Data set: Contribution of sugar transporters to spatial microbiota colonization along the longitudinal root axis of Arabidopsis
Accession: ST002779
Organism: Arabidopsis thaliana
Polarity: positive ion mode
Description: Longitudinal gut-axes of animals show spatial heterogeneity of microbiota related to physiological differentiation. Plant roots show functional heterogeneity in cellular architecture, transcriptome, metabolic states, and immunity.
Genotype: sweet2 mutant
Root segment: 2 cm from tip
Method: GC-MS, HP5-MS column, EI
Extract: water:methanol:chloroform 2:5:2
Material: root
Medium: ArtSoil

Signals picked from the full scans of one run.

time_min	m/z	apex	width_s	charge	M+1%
17.09	195.0	1.6e3	4	-	-
17.09	332.1	1.6e3	2	-	-
17.10	422.1	8.7e3	2	1	36
17.10	587.3	7.4e3	2	1	40
17.10	369.1	6.4e3	2	-	-
17.10	230.1	5.2e3	3	-	-
17.10	345.1	4.8e3	2	-	-
17.10	239.0	4.7e3	2	-	-
17.10	305.1	4.4e3	2	-	-
17.10	370.1	3.8e3	2	-	-
17.10	387.1	3.5e3	2	1	37
17.10	407.1	3.5e3	2	1	35
17.10	394.1	3.4e3	2	-	-
17.10	373.1	3.1e3	2	1	40
17.10	169.0	3.0e3	3	-	-
17.10	308.0	2.8e3	2	1	33
17.10	432.2	2.5e3	2	-	-
17.10	331.1	2.5e3	5	-	-
17.10	142.0	2.2e3	3	-	-
17.10	319.1	2.2e3	2	-	-
17.10	367.1	1.8e3	2	-	-
17.10	371.0	1.8e3	2	1	29
17.10	395.1	1.8e3	2	-	-
17.10	280.0	1.7e3	2	-	-
17.10	231.0	1.6e3	5	-	-
17.10	245.0	2.8e3	3	-	-
17.12	346.1	1.9e3	3	-	-
17.12	114.0	1.7e3	2	-	-
17.12	156.1	1.3e4	2	-	-
17.12	183.0	9.4e3	2	-	-
17.12	128.0	9.0e3	2	-	-
17.12	115.1	3.9e3	2	-	-
17.12	155.0	3.6e3	4	-	-
17.12	259.1	3.1e3	2	-	-
17.12	210.0	3.0e3	2	-	-
17.12	154.0	2.8e3	2	-	-
17.12	274.1	2.7e3	2	-	-
17.12	184.0	2.4e3	2	-	-
17.12	139.0	2.2e3	2	-	-
17.12	488.3	2.1e3	2	1	51
17.12	188.0	1.8e3	2	-	-
17.12	325.1	9.6e3	2	1	31
17.12	100.0	5.1e3	2	-	-
17.12	297.1	3.1e3	2	1	33
17.12	324.1	2.9e3	2	-	-
17.12	216.0	2.8e3	1	-	-
17.12	516.2	2.4e3	2	1	45
17.12	426.1	2.1e3	2	1	38
17.13	218.1	3.7e3	5	-	-
17.19	189.0	2.4e3	2	-	-
17.19	393.1	1.7e3	2	-	-
17.20	103.0	8.8e3	2	1	15
17.20	335.1	4.1e3	2	1	29
17.20	172.1	4.0e3	1	-	-
17.20	394.2	3.4e3	2	-	-
17.20	305.1	2.1e3	2	-	-
17.20	364.1	1.8e3	2	-	-
17.20	173.0	1.7e3	2	-	-
17.20	334.1	7.3e3	2	-	-
17.20	365.1	1.6e3	2	-	-
17.20	235.1	1.6e3	2	-	-
17.29	253.0	2.2e3	5	-	-
17.29	267.0	1.5e4	2	1	29
17.29	326.9	1.1e4	2	1	31
17.29	369.1	9.2e3	2	1	36
17.29	265.0	7.3e3	2	1	29
17.29	205.0	6.4e3	2	-	-
17.29	279.0	5.4e3	2	-	-
17.29	339.0	5.4e3	2	1	36
17.29	145.0	4.4e3	2	-	-
17.29	193.0	3.5e3	2	1	24
17.29	250.9	2.5e3	2	-	-
17.29	219.0	1.6e3	2	-	-
17.29	533.0	1.6e3	1	1	45
17.29	503.1	1.1e4	2	1	50
17.29	325.0	9.0e3	2	1	35
17.29	133.0	6.3e3	2	-	-
17.29	191.0	6.2e3	2	-	-
17.29	399.0	5.9e3	2	1	39
17.29	489.1	5.3e3	2	1	43
17.29	475.0	4.9e3	2	1	49
17.29	505.1	4.5e3	2	1	39
17.29	535.0	4.1e3	2	1	49
17.29	461.0	4.0e3	2	1	49
17.29	459.0	3.7e3	2	1	43
17.29	413.1	3.5e3	1	1	44
17.29	248.9	2.8e3	2	-	-
17.29	206.0	2.3e3	2	-	-
17.29	87.0	2.2e3	2	-	-
17.29	384.9	2.2e3	2	-	-
17.29	477.0	2.0e3	2	1	20
17.29	280.0	2.0e3	1	-	-
17.29	322.9	1.9e3	2	-	-
17.29	491.0	1.9e3	2	1	34
17.29	473.0	1.8e3	2	1	47
17.29	536.9	1.6e3	2	1	44
17.30	577.1	1.9e3	2	1	46
17.30	192.0	1.6e3	3	-	-
17.32	70.0	3.2e3	2	-	-
17.33	284.2	5.7e3	2	-	-
